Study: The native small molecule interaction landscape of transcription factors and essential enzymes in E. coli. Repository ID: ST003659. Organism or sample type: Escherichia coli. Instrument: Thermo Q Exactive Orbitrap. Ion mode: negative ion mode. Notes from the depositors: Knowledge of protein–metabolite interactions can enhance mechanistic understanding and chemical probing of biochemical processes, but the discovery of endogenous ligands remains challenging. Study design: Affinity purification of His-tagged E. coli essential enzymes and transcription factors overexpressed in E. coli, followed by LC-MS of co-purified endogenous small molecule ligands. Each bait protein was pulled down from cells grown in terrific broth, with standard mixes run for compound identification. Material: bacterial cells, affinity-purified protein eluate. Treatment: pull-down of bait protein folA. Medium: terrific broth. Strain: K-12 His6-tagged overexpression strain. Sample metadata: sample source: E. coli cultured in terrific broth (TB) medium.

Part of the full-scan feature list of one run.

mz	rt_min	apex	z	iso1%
415.233	8.62	9.3e4	-	-
479.268	8.62	8.1e4	-	-
715.591	8.64	9.4e4	-	-
333.155	8.68	8.8e4	-	-
551.343	8.70	1.1e5	-	-
151.987	8.70	1.0e5	-	-
374.272	8.72	1.2e5	-	-
261.134	8.72	1.0e5	-	-
216.087	8.72	8.9e4	-	-
302.985	8.74	1.2e5	-	-
358.277	8.76	1.1e5	-	-
151.075	8.76	9.9e4	-	-
339.290	8.76	9.6e4	-	-
417.285	8.76	8.4e4	-	-
152.985	8.78	1.3e5	-	-
648.418	8.78	1.3e5	-	-
467.250	8.78	1.1e5	-	-
196.060	8.78	1.0e5	-	-
246.106	8.78	8.6e4	-	-
373.241	8.78	8.3e4	-	-
535.311	8.80	1.1e5	-	-
170.995	8.80	9.8e4	-	-
325.165	8.80	8.7e4	-	-
503.226	8.82	9.7e4	-	-
641.573	8.82	8.9e4	-	-
125.899	8.82	8.8e4	-	-
349.186	8.82	8.7e4	-	-
528.247	8.84	1.3e5	-	-
387.166	8.84	1.2e5	-	-
477.288	8.84	1.2e5	-	-
267.124	8.84	1.2e5	-	-
349.241	8.84	1.1e5	-	-
274.137	8.84	1.1e5	-	-
301.092	8.84	1.1e5	-	-
299.026	8.84	8.5e4	-	-
138.969	8.86	1.2e5	-	-
244.997	8.86	8.5e4	-	-
198.113	8.88	1.0e5	-	-
158.045	8.90	1.2e5	-	-
178.993	8.90	9.2e4	-	-
257.066	8.91	1.1e5	-	-
461.258	8.91	1.1e5	-	-
244.118	8.91	1.0e5	-	-
341.124	8.91	8.9e4	-	-
183.010	8.93	1.0e5	-	-
171.084	8.93	9.9e4	-	-
203.092	8.95	1.3e5	-	-
361.186	8.95	1.2e5	-	-
355.176	8.95	1.1e5	-	-
195.102	8.95	1.1e5	-	-
315.181	8.95	1.1e5	-	-
110.023	8.95	1.0e5	-	-
417.249	8.95	8.2e4	-	-
172.097	8.97	1.0e5	-	-
127.002	8.97	9.6e4	-	-
339.145	8.97	9.2e4	-	-
154.050	8.99	8.6e4	-	-
299.026	9.01	1.2e5	-	-
201.040	9.01	1.1e5	-	-
327.108	9.01	1.1e5	-	-
283.082	9.07	1.2e5	-	-
228.087	9.07	1.1e5	-	-
138.969	9.07	1.0e5	-	-
613.289	9.07	9.5e4	-	-
169.016	9.07	8.9e4	-	-
502.231	9.09	1.2e5	-	-
158.081	9.09	8.9e4	-	-
355.140	9.11	1.1e5	-	-
246.106	9.11	1.0e5	-	-
274.137	9.11	9.2e4	-	-
227.055	9.11	8.8e4	-	-
212.092	9.11	8.1e4	-	-
301.165	9.13	1.3e5	-	-
170.045	9.13	1.3e5	-	-
229.144	9.13	1.2e5	-	-
587.255	9.13	1.1e5	-	-
361.150	9.13	9.2e4	-	-
139.006	9.15	1.2e5	-	-
425.231	9.22	1.2e5	-	-
369.155	9.22	1.2e5	-	-
387.165	9.22	1.1e5	-	-
199.133	9.22	1.0e5	-	-
123.007	9.22	9.4e4	-	-
507.263	9.24	1.3e5	-	-
231.050	9.24	1.3e5	-	-
479.286	9.24	1.2e5	-	-
447.260	9.24	1.1e5	-	-
172.097	9.24	1.1e5	-	-
122.023	9.24	1.1e5	-	-
355.140	9.24	1.1e5	-	-
611.309	9.24	1.0e5	-	-
261.134	9.24	9.7e4	-	-
174.076	9.24	9.5e4	-	-
146.023	9.24	9.4e4	-	-
529.268	9.26	1.3e5	-	-
203.055	9.26	1.3e5	-	-
243.018	9.26	1.2e5	-	-
302.984	9.26	1.2e5	-	-
299.186	9.26	1.1e5	-	-
403.288	9.26	1.0e5	-	-
372.293	9.26	9.1e4	-	-
244.118	9.28	1.1e5	-	-
541.338	9.30	1.2e5	-	-
161.044	9.30	9.5e4	-	-
226.071	9.32	1.2e5	-	-
246.106	9.32	1.1e5	-	-
243.051	9.34	1.3e5	-	-
130.991	9.34	1.2e5	-	-
544.299	9.34	1.0e5	-	-
279.163	9.34	1.0e5	-	-
339.290	9.36	1.2e5	-	-
227.165	9.36	1.0e5	-	-
275.149	9.38	1.3e5	-	-
526.270	9.38	1.0e5	-	-
315.181	9.38	9.5e4	-	-
257.066	9.40	9.3e4	-	-
467.318	9.42	1.3e5	-	-
163.075	9.42	1.2e5	-	-
611.309	9.42	9.9e4	-	-
169.069	9.42	8.6e4	-	-
115.075	9.44	9.9e4	-	-
529.287	9.44	9.7e4	-	-
227.055	9.44	8.6e4	-	-
511.276	9.45	9.0e4	-	-
201.039	9.49	1.2e5	-	-
130.050	9.49	1.0e5	-	-
216.087	9.49	9.8e4	-	-
143.047	9.51	1.1e5	-	-
158.081	9.51	1.0e5	-	-
429.212	9.51	9.8e4	-	-
165.018	9.53	1.0e5	-	-
179.045	9.55	1.1e5	-	-
333.155	9.57	9.5e4	-	-
325.129	9.59	1.0e5	-	-
341.124	9.61	1.3e5	-	-
185.100	9.61	1.0e5	-	-
118.013	9.63	1.1e5	-	-
287.150	9.65	1.2e5	-	-
271.013	9.65	1.1e5	-	-
271.155	9.65	9.7e4	-	-
485.212	9.65	8.4e4	-	-
283.137	9.67	1.1e5	-	-
212.092	9.67	1.1e5	-	-
139.006	9.67	1.1e5	-	-
405.249	9.67	1.0e5	-	-
299.026	9.67	9.4e4	-	-
433.316	9.67	8.5e4	-	-
361.186	9.67	8.3e4	-	-
297.170	9.67	7.7e4	-	-
223.097	9.69	9.9e4	-	-
553.341	9.69	8.2e4	-	-
717.570	9.69	8.0e4	-	-
657.316	9.71	9.0e4	-	-
587.255	9.72	1.0e5	-	-
118.991	9.72	9.5e4	-	-
129.091	9.72	8.9e4	-	-
193.061	9.72	8.0e4	-	-
112.998	9.76	1.2e5	-	-
445.241	9.76	9.8e4	-	-
746.461	9.78	1.0e5	-	-
341.124	9.80	1.2e5	-	-
282.146	9.80	1.1e5	-	-
649.420	9.80	1.1e5	-	-
611.309	9.82	1.2e5	-	-
154.050	9.82	1.2e5	-	-
194.988	9.82	8.6e4	-	-
451.553	9.84	1.2e5	-	-
389.181	9.84	1.1e5	-	-
240.087	9.86	1.1e5	-	-
